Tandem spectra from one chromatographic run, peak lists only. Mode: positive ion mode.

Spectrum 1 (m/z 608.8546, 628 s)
strong (>30%): 200.953 226.952 265.964 336.926
medium (5-30%): 129.987 158.967 175.959 197.970 223.064 235.130 242.916 243.936 267.086 294.941 310.929 337.940 338.959 350.197 362.925 366.143 379.934 395.910 401.936 402.975 404.915 405.936 437.261 469.931 472.903 497.371 508.906 510.851 514.890 540.892 606.499 607.343

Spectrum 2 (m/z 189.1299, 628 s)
strong (>30%): 134.097 149.121
medium (5-30%): 107.067 133.822 135.099 146.098 148.111 149.147 150.123 156.080 159.096 160.112 174.116

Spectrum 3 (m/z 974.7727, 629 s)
strong (>30%): 226.950 362.926 430.915 498.903 566.889 634.872
medium (5-30%): 233.070 268.122 294.936 310.913 431.911 460.382 469.932 494.557 499.919 501.031 520.347 527.339 530.854 540.889 567.901 575.323 632.915 633.155 635.882 636.870 642.423 661.540 663.856 702.862 728.860 770.848 791.403 851.710 906.842 972.664

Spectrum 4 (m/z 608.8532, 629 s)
strong (>30%): 200.952 226.951
medium (5-30%): 158.965 174.949 197.977 201.953 202.951 221.125 228.953 230.927 232.053 243.935 244.947 265.958 268.941 270.975 294.936 336.929 354.168 380.913 393.306 408.387 408.886 419.363 420.370 473.437 500.434 507.265 513.875 534.828 545.861 576.360 576.866 605.457 606.460 607.314

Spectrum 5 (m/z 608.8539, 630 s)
strong (>30%): 200.950
medium (5-30%): 90.973 129.983 135.003 135.077 158.964 174.935 197.980 201.951 226.954 228.952 243.067 243.933 265.956 266.963 270.994 271.059 276.923 310.924 312.926 331.983 335.870 336.927 366.905 430.938 605.362 606.530
weak (<5%): 202.964 245.780 252.869 378.915 408.889 474.875 518.450 560.468 606.403

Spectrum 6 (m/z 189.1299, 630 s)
strong (>30%): 134.096 149.119
medium (5-30%): 115.053 116.057 117.064 131.066 134.141 135.102 148.110 150.117 159.101 160.111 161.113 173.100 174.111 175.140
weak (<5%): 134.998

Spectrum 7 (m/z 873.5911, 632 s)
strong (>30%): 90.975 158.962 226.950 270.991 294.927 336.932 362.922 430.916 435.889 498.897 566.892
medium (5-30%): 159.966 220.143 228.950 239.127 265.973 299.016 327.217 379.927 401.943 403.278 404.915 416.985 461.881 508.937 605.885 634.857 640.834 698.570 702.856 713.552 770.846 771.491 802.768 854.644 870.537

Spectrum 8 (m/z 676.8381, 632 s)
strong (>30%): 200.951 226.950 265.959 336.928
medium (5-30%): 106.951 129.986 151.074 158.962 227.955 228.956 243.946 254.102 266.963 270.986 294.934 311.931 338.949 362.932 375.949 379.918 380.917 404.905 421.288 428.182 442.914 467.523 514.894 532.404 576.488 589.244 605.456 616.549 617.518 642.932 673.475 674.434

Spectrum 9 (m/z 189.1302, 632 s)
strong (>30%): 134.095 149.118
medium (5-30%): 91.058 118.967 120.087 121.090 135.103 146.094 147.089 148.112 160.113 162.042 172.110 174.122 175.117 175.138
weak (<5%): 150.920

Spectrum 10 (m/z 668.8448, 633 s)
strong (>30%): 158.936 226.914 362.865 430.844
medium (5-30%): 90.958 101.957 142.918 174.905 243.900 249.092 259.866 265.914 276.881 294.894 310.871 323.080 328.061 341.974 357.213 365.855 394.805 404.848 424.152 446.814 463.231 495.476 498.848 561.397 584.727 599.218 601.319 629.326 638.279 650.305 666.384 667.280

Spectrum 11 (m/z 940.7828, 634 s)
strong (>30%): 226.912
medium (5-30%): 144.985 158.934 202.928 228.915 251.981 336.870 352.826 363.862 430.844 447.847 463.792 464.795 491.268 498.342 498.815 501.296 506.325 529.745 531.794 537.830 540.806 566.796 573.788 597.782 608.774 610.804 635.446 637.243 652.703 666.720 668.769 702.746 784.430 868.506 882.945

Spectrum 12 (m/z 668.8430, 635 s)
strong (>30%): 158.934 226.915 227.920 362.864
medium (5-30%): 173.100 243.906 263.074 284.855 288.078 294.885 296.893 336.852 352.846 394.995 396.822 397.828 404.848 430.843 432.848 465.140 494.059 498.812 498.861 523.238 530.895 532.795 549.426 566.773 568.807 599.257 599.369 634.778 665.384 665.406 666.373 667.289

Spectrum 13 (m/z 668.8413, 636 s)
strong (>30%): 226.950 430.914
medium (5-30%): 129.992 150.123 158.960 161.135 200.954 228.951 243.948 245.966 258.994 265.968 271.117 294.924 294.948 316.070 321.214 324.167 337.937 362.928 363.933 364.925 378.918 396.869 462.863 464.892 527.314 530.854 566.900 597.417 599.360 608.869 632.268 664.942 665.507 666.489

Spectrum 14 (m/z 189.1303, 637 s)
strong (>30%): 134.097 147.103 149.122 150.121 172.116
medium (5-30%): 101.962 117.070 118.064 133.891 135.103 135.909 136.148 145.085 146.092 148.121 151.132 158.093 159.208 160.111 160.199 174.114 175.142 187.110

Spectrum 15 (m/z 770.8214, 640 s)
strong (>30%): 226.952 294.938 362.923 430.911
medium (5-30%): 90.977 95.086 158.966 162.993 179.911 200.947 227.959 243.934 259.262 276.270 277.269 295.941 314.326 315.300 360.922 363.916 392.268 405.279 410.359 416.868 430.959 431.917 436.870 450.899 488.908 498.902 573.545 586.745 660.828 686.473 702.859 768.607

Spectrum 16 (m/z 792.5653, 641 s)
strong (>30%): 158.966 200.955 226.952
medium (5-30%): 174.931 184.068 197.980 205.039 216.920 261.017 263.117 265.979 294.940 307.078 323.219 327.138 333.938 336.933 362.925 363.915 390.162 405.836 430.921 438.002 447.912 456.942 461.894 469.914 472.897 516.924 612.479 616.050 650.498 675.390 677.787 735.542 776.829

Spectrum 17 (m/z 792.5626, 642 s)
strong (>30%): 184.071 226.950 336.925 362.926 472.915
medium (5-30%): 242.921 244.944 261.106 296.930 325.056 334.274 338.966 364.932 380.896 387.136 401.222 410.894 420.878 430.850 430.908 447.882 447.915 469.912 477.123 498.908 537.475 540.879 563.534 564.919 565.160 587.423 608.872 630.441 673.895 770.848 789.548

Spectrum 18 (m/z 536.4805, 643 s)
strong (>30%): 262.250
medium (5-30%): 85.031 98.104 123.115 123.938 129.985 161.132 190.163 226.950 242.929 250.250 258.268 263.254 264.078 265.101 265.964 280.261 301.217 312.122 329.234 488.469 518.497 533.352
weak (<5%): 151.906 158.960 191.004 197.973 198.948 230.928 264.256 282.266 323.310 375.202 418.838 477.304 500.475

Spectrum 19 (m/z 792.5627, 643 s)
strong (>30%): 226.949 362.929
medium (5-30%): 123.933 135.006 158.962 184.069 265.962 270.966 271.986 320.261 336.912 352.883 376.406 430.914 436.859 453.156 455.174 465.220 469.924 471.672 491.857 498.906 507.085 540.897 541.884 558.469 605.398 608.857 673.886 676.874 677.357 684.805 702.859 706.536 734.835 750.498

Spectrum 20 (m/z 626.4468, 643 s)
strong (>30%): 216.919 226.948 558.479
medium (5-30%): 127.142 158.958 159.962 200.951 217.915 218.917 228.960 242.929 265.954 277.932 282.958 294.933 299.004 319.265 336.938 348.279 353.903 393.236 420.872 435.888 484.316 502.904 515.356 541.467 544.867 558.408 559.483 560.465 560.644 561.486 587.372 624.461 624.620

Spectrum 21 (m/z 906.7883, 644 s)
strong (>30%): 158.966 226.950 362.927 430.910 498.902 566.887
medium (5-30%): 294.938 296.938 351.002 352.895 363.953 427.939 431.913 435.179 469.922 495.570 498.950 500.888 506.968 559.466 569.874 569.936 577.515 652.342 697.408 702.864 733.422 744.393 768.569 770.860 770.977 777.789 792.595 802.858 842.898 904.496

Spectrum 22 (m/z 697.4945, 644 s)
strong (>30%): 150.124 158.966 200.948 218.918 226.952 227.960 265.970 280.165 310.923 336.922 354.201 354.902 358.861 362.929 368.122 404.911 420.912 421.880 426.138 430.901 453.159 456.831 457.277 490.883 494.556 556.861 558.489 559.494 563.497 570.872 608.206 610.844 649.260 677.885 694.358 694.788

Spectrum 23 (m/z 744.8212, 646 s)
strong (>30%): 158.962 226.948 336.929 362.930 404.911 430.919 472.899
medium (5-30%): 174.943 184.075 200.951 267.969 320.217 333.955 352.182 402.944 432.919 447.913 469.924 498.904 511.914 532.318 538.918 540.889 559.471 583.851 605.885 608.883 617.499 634.909 674.424 675.505 678.928 718.841 741.545 742.551 742.625

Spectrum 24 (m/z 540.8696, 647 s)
strong (>30%): 200.951 226.952
medium (5-30%): 129.983 132.982 135.000 158.966 160.964 164.920 195.098 202.962 210.083 213.149 230.062 239.965 265.973 266.979 282.144 310.926 311.246 319.139 321.122 356.163 367.188 429.023 475.409 499.384 508.201 534.920 538.571 538.932
weak (<5%): 187.945

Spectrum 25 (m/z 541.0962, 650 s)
strong (>30%): 158.963 200.954
medium (5-30%): 129.987 135.006 144.098 163.070 197.971 201.963 226.946 230.988 265.973 268.945 270.966 292.886 294.892 294.940 321.873 454.297 467.869 514.278 533.689 539.409

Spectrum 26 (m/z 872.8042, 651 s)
strong (>30%): 226.951 430.915
medium (5-30%): 104.988 158.964 227.959 249.099 265.956 272.116 294.927 295.134 327.009 354.063 362.924 379.916 404.331 431.924 472.909 498.901 499.896 502.012 532.901 567.915 600.867 603.928 605.893 608.880 632.965 662.841 734.841 760.828 770.879 803.864 808.011 856.550 869.538 870.638

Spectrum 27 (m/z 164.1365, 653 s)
strong (>30%): 134.097 135.103
medium (5-30%): 91.052 107.072 108.083 118.059 120.081 120.105 121.088 131.071 133.089 136.106 137.115 146.075 146.097 147.099 148.091 148.113 149.117 150.130 151.023
weak (<5%): 117.904 135.153 162.121

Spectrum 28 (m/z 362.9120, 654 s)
strong (>30%): 158.963 226.949 232.055 240.055
medium (5-30%): 90.977 92.979 104.972 159.972 226.036 230.059 231.060 233.061 236.128 242.067 247.034 261.137 358.323 358.968 361.264

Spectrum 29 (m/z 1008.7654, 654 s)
strong (>30%): 158.966 226.951 940.827
medium (5-30%): 98.016 255.129 317.103 362.919 363.913 393.299 420.897 498.905 515.890 566.883 567.940 585.879 610.930 634.892 646.396 707.486 713.996 741.916 748.441 770.849 785.838 838.873 868.551 872.814 873.185 909.360 921.802 942.900 944.306 956.294 976.848 995.735 1006.723

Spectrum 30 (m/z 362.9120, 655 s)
strong (>30%): 158.963 226.951 232.060
medium (5-30%): 90.974 144.081 149.052 193.083 230.053 240.061 241.841 251.208 270.913 274.153 289.232 303.189 344.258 350.199 361.207 361.264

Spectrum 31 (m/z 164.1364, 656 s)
strong (>30%): 134.096 135.104 136.108
medium (5-30%): 96.073 106.037 107.084 117.977 118.064 120.079 121.082 122.096 133.077 146.095 148.112 149.119 150.128
weak (<5%): 132.078

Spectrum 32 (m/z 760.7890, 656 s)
strong (>30%): 158.964 226.951 294.932 352.898 354.897 362.930 540.879
medium (5-30%): 265.973 277.975 281.938 300.192 305.098 336.930 338.961 349.938 366.926 378.309 398.220 404.916 405.004 408.899 417.312 421.915 430.910 431.047 439.175 469.924 486.361 488.874 494.575 495.559 515.895 566.883 587.378 695.489 744.950

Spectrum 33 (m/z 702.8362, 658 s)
strong (>30%): 226.951 362.926 430.913
medium (5-30%): 158.821 158.969 227.953 294.938 295.937 363.926 431.917 498.905 500.092
weak (<5%): 226.985 295.069 296.943 337.098 421.191 432.225 437.189 499.905 511.928 567.877 583.900 634.888

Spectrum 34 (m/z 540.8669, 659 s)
strong (>30%): 200.949 226.950 265.960 336.925
medium (5-30%): 129.991 156.953 174.943 197.973 199.004 202.990 267.191 268.931 270.979 293.216 294.936 304.972 338.027 338.927 339.015 362.319 367.211 376.900 378.920 379.924 404.915 408.942 430.864 430.919 433.318 472.247 473.178 491.967 499.376 513.925 538.309 538.549

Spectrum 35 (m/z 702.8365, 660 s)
strong (>30%): 226.951
medium (5-30%): 158.962 362.927 430.912

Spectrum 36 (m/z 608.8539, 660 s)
strong (>30%): 200.950 226.951 336.927 404.912 472.905
medium (5-30%): 158.966 165.097 227.952 229.752 234.894 265.964 266.964 270.969 270.998 310.128 333.940 337.000 337.924 338.935 339.933 401.952 403.124 405.910 406.940 407.134 430.911 437.184 447.923 474.912 484.804 498.901 515.886 561.852 566.892 583.888 605.404

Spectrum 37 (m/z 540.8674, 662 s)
strong (>30%): 129.988 200.953 226.948
medium (5-30%): 90.981 106.951 123.041 133.836 134.031 135.002 158.960 161.822 176.077 193.080 197.983 227.954 229.176 230.755 239.966 243.940 265.951 270.979 276.127 277.050 310.902 325.141 337.138 339.265 339.947 354.903 377.148 403.216 406.227 471.340 537.423 538.588 539.280

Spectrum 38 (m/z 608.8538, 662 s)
strong (>30%): 158.964 200.952 226.949 243.942 265.958 336.932 362.927 404.915
medium (5-30%): 201.963 216.917 218.982 227.967 242.931 266.964 268.723 268.948 270.969 294.941 333.956 336.981 337.925 339.082 350.981 361.173 363.161 401.940 430.919 447.908 474.899 498.891 514.887 567.887 576.877 606.300 606.418 606.616

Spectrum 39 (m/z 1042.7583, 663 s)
strong (>30%): 226.953 294.936 362.924 430.921 498.904 566.880 634.878 770.873
medium (5-30%): 106.951 158.964 263.127 265.956 266.957 352.896 363.939 376.236 384.093 429.927 553.879 567.884 582.876 635.876 695.844 698.503 702.770 702.857 716.554 720.961 725.929 727.329 768.566 769.585 770.812 838.819 838.868 844.639

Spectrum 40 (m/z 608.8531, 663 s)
strong (>30%): 200.950
medium (5-30%): 129.986 158.965 198.953 226.950 242.928 243.930 265.973 266.963 268.970 271.050 272.937 273.191 294.939 328.237 334.953 336.931 404.903 434.897 434.947 467.360 488.860 497.354 502.886 515.880 517.481 539.339 556.833 575.380 606.480
weak (<5%): 116.055 202.234 252.054 311.931 333.243 335.226

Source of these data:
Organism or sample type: Acropora yongei
Instrument: maXis
Material: coral tissue extract
Method: C18 UPLC, positive ESI, maXis Q-TOF
Extract: 70% methanol
Dataset: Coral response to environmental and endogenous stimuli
